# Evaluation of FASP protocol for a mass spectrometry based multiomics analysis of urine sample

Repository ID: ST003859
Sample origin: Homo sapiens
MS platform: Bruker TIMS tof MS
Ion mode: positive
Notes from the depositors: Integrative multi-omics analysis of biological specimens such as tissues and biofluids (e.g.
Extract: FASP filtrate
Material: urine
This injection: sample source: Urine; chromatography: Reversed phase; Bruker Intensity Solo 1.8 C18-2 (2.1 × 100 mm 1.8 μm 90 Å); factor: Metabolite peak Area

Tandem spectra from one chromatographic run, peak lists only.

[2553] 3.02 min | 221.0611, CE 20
strong (>30%): 148.060 71.060 70.063 57.044 44.050 41.038
medium (5-30%): 174.119 160.059 149.058 132.100 132.063 121.047 119.034 114.037 72.062 71.049 69.033 67.027 43.017
weak (<5%): 210.508 186.978 178.157 110.680 94.827 68.579 51.060 42.405

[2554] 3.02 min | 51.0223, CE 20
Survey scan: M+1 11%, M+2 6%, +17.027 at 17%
strong (>30%): 44.427

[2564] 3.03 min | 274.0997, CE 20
strong (>30%): 274.101 43.017
medium (5-30%): 256.088 255.246 234.998 231.130 228.131 228.095 226.099 210.118 210.086 201.121 183.070 159.075 157.012 141.057 127.976 125.070 116.034 89.021 71.045 70.064 60.079 55.019 44.047 44.012 43.041 41.039

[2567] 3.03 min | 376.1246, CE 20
strong (>30%): 136.080 134.026 130.084
medium (5-30%): 345.320 320.006 271.206 253.116 243.040 240.090 234.795 208.061 204.061 136.037 110.033 88.020 82.984 61.037 54.927 52.974

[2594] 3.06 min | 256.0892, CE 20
strong (>30%): 256.088 211.071 210.085 196.068 164.079 133.082 119.058 108.044 81.044 45.034 43.054 43.018
medium (5-30%): 240.086 238.065 196.193 171.132 124.036 64.462 61.006 60.786 58.412 56.962 42.824

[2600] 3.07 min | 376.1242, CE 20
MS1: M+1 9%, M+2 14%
strong (>30%): 134.025 128.068
medium (5-30%): 285.940 276.063 267.268 188.042 154.975 135.029 127.060 111.007 91.054
weak (<5%): 356.413 336.308 284.048 250.168 242.800 199.096 100.048

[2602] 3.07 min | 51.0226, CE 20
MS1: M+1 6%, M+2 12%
strong (>30%): 51.021 50.014

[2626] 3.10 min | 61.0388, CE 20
strong (>30%): 40.205

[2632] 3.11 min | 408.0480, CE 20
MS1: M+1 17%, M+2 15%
strong (>30%): 289.026 287.084 276.051 250.074 243.101 216.005 204.088 191.009 182.972 166.071 158.025
medium (5-30%): 405.875 374.420 366.862 362.438 290.232 257.874 242.795 234.256 219.872 195.203 185.999 167.175 60.952 59.070

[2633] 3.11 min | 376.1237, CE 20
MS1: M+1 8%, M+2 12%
strong (>30%): 134.026 128.043 110.033 70.026
medium (5-30%): 255.042 240.032 230.036 226.117 224.052 217.034 207.038 199.064 197.969 194.080 185.091 171.077 171.028 169.039 124.986 116.070
weak (<5%): 376.121 327.062 314.095 295.283 290.811 98.882 86.073 69.014

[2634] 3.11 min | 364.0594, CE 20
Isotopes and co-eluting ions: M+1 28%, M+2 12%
strong (>30%): 303.045 302.972 276.009 243.080 231.988 215.047 185.077 182.080 173.041 170.025 166.021 165.051 147.042 140.017 136.038 123.044 119.051 113.034 108.044 99.017 58.994 40.969
medium (5-30%): 287.050 187.078 151.979 144.035 120.995 49.023

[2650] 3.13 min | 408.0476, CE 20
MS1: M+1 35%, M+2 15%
strong (>30%): 267.986 216.955 211.069 186.020 168.981 158.005 155.079 155.002 151.073 142.068 138.051 136.076 131.991 98.974 55.018
medium (5-30%): 391.409 359.935 311.754 304.000 299.109 272.803 264.196 155.157 130.951 55.038

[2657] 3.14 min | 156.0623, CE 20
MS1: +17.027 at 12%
strong (>30%): 55.018 43.029
medium (5-30%): 138.126 116.089 60.940 53.038 52.030 45.045

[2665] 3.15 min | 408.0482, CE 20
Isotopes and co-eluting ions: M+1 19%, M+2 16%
strong (>30%): 277.111 252.039 243.038 241.030 199.018 186.954 178.002 132.101 112.015 96.043 41.039
medium (5-30%): 394.000 338.138 244.809 237.268 198.214 188.908 172.137 144.161 76.940 55.935 49.908

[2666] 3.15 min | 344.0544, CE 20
strong (>30%): 344.055 169.059 153.038
medium (5-30%): 308.108 284.046 283.154 280.997 255.027 245.108 215.013 210.091 182.078 179.028 171.023 170.726 169.103 168.105 154.032 150.089 145.012 123.044 98.057 86.060 68.048 61.038 57.032 45.033 43.028

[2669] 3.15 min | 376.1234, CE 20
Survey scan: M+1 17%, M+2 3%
strong (>30%): 134.025
medium (5-30%): 357.132 341.086 319.034 266.200 250.074 240.040 227.200 222.933 212.081 211.082 211.042 204.096 187.054 169.066 138.999 130.102 129.102 127.059 123.045 122.034 110.033 88.023 69.047 45.053
weak (<5%): 154.926 73.953 48.988

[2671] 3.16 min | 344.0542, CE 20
strong (>30%): 344.053 169.059 168.101 152.056 45.033 43.017
medium (5-30%): 314.199 287.051 216.016 197.001 182.093 171.024 170.257 170.061 168.062 165.956 165.053 161.076 153.038 152.031 142.049 123.047 122.057 91.052 57.020 56.971 45.441 43.053

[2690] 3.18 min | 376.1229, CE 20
strong (>30%): 250.073 152.044 134.024 110.033
medium (5-30%): 362.348 315.190 301.053 283.085 283.033 251.991 230.065 229.268 210.822 210.029 204.060 197.931 196.134 170.198 165.070 162.975 128.044 127.061 88.020 69.088

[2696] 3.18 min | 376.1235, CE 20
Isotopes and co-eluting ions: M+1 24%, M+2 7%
strong (>30%): 134.026
medium (5-30%): 284.955 215.095 213.032 212.093 211.083 206.053 204.061 201.996 166.055 147.112 146.024 127.059 123.042
weak (<5%): 354.895 251.996 137.831 121.149 103.026 84.864

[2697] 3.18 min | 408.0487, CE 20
strong (>30%): 334.972 317.994 288.147 288.022 275.015 247.008 245.056 231.082 230.960 204.088 189.031 187.014 168.011 165.050 147.946 132.040 72.938
medium (5-30%): 302.330 288.180 273.125 210.052 197.025 142.835 130.836

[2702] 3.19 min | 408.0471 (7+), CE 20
strong (>30%): 348.061 344.070 343.138 312.046 289.170 229.068 221.975 205.118 182.082 181.057 144.045 140.012 138.065 137.042 135.938 135.053 114.996 100.047 60.023
medium (5-30%): 165.872 136.352 90.603 86.365 75.548 60.626 53.664 49.286 47.002

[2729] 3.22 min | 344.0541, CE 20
strong (>30%): 344.059 326.114 284.961 280.113 215.012 179.991 171.025 170.042 169.078 169.060 169.045 169.031 168.132 168.099 167.055 152.031 148.074 136.076 122.059 57.032 41.038
medium (5-30%): 232.106 212.025 168.048 146.950 58.376 57.069 44.159

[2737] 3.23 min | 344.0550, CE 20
strong (>30%): 344.052 326.120 298.052 280.113 254.097 245.970 215.009 203.003 197.002 170.040 169.102 169.059 167.053 152.030 151.073 150.089 149.071 149.038 138.065 124.039 123.066 122.058 110.035 71.012 57.043 55.018 46.051
medium (5-30%): 167.859

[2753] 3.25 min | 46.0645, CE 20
strong (>30%): 45.148

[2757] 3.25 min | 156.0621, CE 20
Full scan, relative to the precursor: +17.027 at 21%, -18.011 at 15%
strong (>30%): 81.032 68.036 58.070 54.017 45.044 43.029
medium (5-30%): 127.166 55.950

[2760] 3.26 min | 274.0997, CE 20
strong (>30%): 274.101 228.096 70.064
medium (5-30%): 256.088 230.078 184.107 171.085 166.087 158.090 118.507 113.069 108.042 102.055 95.046 88.039 70.028 69.044 57.044 56.064 56.048 55.053 55.016 53.038 45.035 44.013 43.054 43.018 41.039

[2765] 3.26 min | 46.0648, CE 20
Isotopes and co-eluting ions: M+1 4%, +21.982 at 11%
strong (>30%): 44.427

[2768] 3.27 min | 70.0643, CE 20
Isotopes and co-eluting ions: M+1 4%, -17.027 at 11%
strong (>30%): 70.063 44.050
medium (5-30%): 63.810

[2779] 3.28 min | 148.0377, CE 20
strong (>30%): 71.010 54.033 44.978
medium (5-30%): 145.917 145.390 123.241 78.581 52.718 51.123 49.692 45.810 43.294

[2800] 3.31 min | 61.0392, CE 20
strong (>30%): 54.117

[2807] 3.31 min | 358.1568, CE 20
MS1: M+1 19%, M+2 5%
strong (>30%): 182.127 148.038
medium (5-30%): 324.068 183.129 183.071 166.048 164.116 112.086 95.060
weak (<5%): 298.007 244.090 209.067 194.083 183.150 182.067 158.001 150.051 149.042 127.037 126.077 122.059 116.070 113.022 110.033 72.978 55.017 43.055 41.038

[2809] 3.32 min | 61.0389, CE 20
strong (>30%): 48.740

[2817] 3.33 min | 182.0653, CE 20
strong (>30%): 154.070 124.048 91.053 65.038 53.038 44.021 43.028 43.017 41.038 40.020
medium (5-30%): 182.063 152.056 143.934 138.074 138.065 137.040 136.076 131.886 124.076 119.050 109.049 97.797 95.216 89.038 56.049 45.031 41.087

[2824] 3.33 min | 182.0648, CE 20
strong (>30%): 154.070 153.081 142.058 136.085 136.037 135.051 125.053 82.064 77.039 69.044 68.048 67.041 65.039 53.013 51.022 43.053 43.030 42.035 40.026
medium (5-30%): 131.899 131.239 130.710 119.049 89.846 65.511 55.593 47.407 44.151

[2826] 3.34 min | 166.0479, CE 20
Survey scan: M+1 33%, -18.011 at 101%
strong (>30%): 150.039 122.057 121.062 69.033 66.021 60.055 43.028
medium (5-30%): 151.139 150.880 133.856 76.960

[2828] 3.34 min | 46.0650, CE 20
strong (>30%): 46.420

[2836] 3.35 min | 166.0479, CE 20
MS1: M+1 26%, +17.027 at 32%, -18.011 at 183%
strong (>30%): 120.041 55.028 53.042
medium (5-30%): 146.876 137.847 135.830

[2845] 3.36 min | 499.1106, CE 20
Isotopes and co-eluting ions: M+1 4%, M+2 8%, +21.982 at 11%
strong (>30%): 499.106 378.093 345.098 324.147 319.091 300.055 299.049 274.092 271.090 260.041 237.031 223.019 191.055 173.043 158.082 153.062 145.046 115.957 44.048
medium (5-30%): 377.061 298.048 237.057 220.002 120.834 103.947 97.897 63.086 41.065

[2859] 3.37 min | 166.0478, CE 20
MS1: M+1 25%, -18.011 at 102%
strong (>30%): 149.045 43.029
medium (5-30%): 154.121 110.152 51.948

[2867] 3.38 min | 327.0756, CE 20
strong (>30%): 270.959 240.011 207.110 206.992 202.966 198.035 180.994 171.087 168.074 152.031 148.072 133.056 117.015 104.060 102.984 70.066 57.071 45.032 43.054
medium (5-30%): 302.519 236.989

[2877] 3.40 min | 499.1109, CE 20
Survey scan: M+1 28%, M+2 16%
strong (>30%): 499.108 424.087 352.058 327.073 315.116 300.044 271.085 223.018 209.057 169.053 160.958 146.997 130.048 43.054
medium (5-30%): 382.108 306.078 243.041 219.092 207.991 197.099 187.934 180.050 178.990 160.847 106.994 87.067 68.046 67.093

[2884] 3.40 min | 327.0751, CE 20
strong (>30%): 327.071 253.058 206.992 177.993 177.111 165.054 150.052 150.043 148.038 139.075 131.000 130.068 57.068 56.965 45.742 45.039 45.033 40.960
medium (5-30%): 210.998 201.842 128.759 94.677 86.213 84.375 64.421

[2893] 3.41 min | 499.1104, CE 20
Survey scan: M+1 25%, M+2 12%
strong (>30%): 499.110 424.082 380.964 364.058 271.087 270.066 223.018 199.070 154.049 153.059 130.049 120.013
medium (5-30%): 414.095 401.060 398.110 372.859 363.049 360.081 359.345 340.402 298.044 273.167 251.066 251.034 233.041 201.177 160.158 145.963

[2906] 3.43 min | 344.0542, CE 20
strong (>30%): 215.014 197.004 153.034 150.088 124.049 106.048 83.085 80.047 70.064 44.011 43.053
medium (5-30%): 326.045 309.088 270.999 256.984 239.022 235.246 170.105 170.061 170.041 168.099 168.045 155.975 152.029 110.023 56.048 45.032 43.020

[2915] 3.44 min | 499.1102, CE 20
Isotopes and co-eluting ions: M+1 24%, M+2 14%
strong (>30%): 499.107 436.113 427.091 424.077 407.910 378.093 337.047 328.112 324.048 315.177 302.062 290.032 271.089 245.059 243.038 241.053 240.105 235.996 223.018 184.060 182.063 181.057 177.030 130.049 122.024 112.036
medium (5-30%): 157.995 135.020

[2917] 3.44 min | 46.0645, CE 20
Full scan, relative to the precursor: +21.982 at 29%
strong (>30%): 43.418

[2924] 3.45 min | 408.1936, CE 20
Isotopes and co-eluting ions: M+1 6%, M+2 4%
strong (>30%): 204.086 185.066 183.066 182.065 136.074 114.062
medium (5-30%): 378.032 332.849 323.321 310.082 302.002 244.105 229.789 222.945 211.837 186.076 178.031 168.963 165.058 163.806 157.009 132.997 131.003 121.114 110.135 84.044

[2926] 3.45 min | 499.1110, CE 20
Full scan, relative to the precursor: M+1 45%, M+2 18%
strong (>30%): 499.109 426.084 407.072 343.043 328.112 299.047 298.047 271.087 253.078 223.030 223.018 219.965 219.099 195.028 180.047 169.011 157.070 154.068 136.040 131.052 130.050 122.024 115.021 85.027 57.070 42.038
medium (5-30%): 289.029 182.066

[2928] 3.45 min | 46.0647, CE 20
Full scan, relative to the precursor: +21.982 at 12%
strong (>30%): 43.959

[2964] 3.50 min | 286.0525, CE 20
strong (>30%): 214.046 189.070 180.111 173.091 170.993 162.053 153.034 138.999 127.093 116.068 84.045 74.021 70.064 61.030 57.032 51.939
medium (5-30%): 224.099 122.056 80.049 66.080 59.485 57.620 53.976

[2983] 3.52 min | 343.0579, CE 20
strong (>30%): 148.038
medium (5-30%): 324.999 302.304 287.057 246.113 241.049 215.015 212.050 171.044 170.039 168.098 167.065 167.053 167.032 152.031 150.090 149.039 133.087 125.053 122.059 120.042 119.114 83.084 68.059 66.003 57.070 45.032 43.053
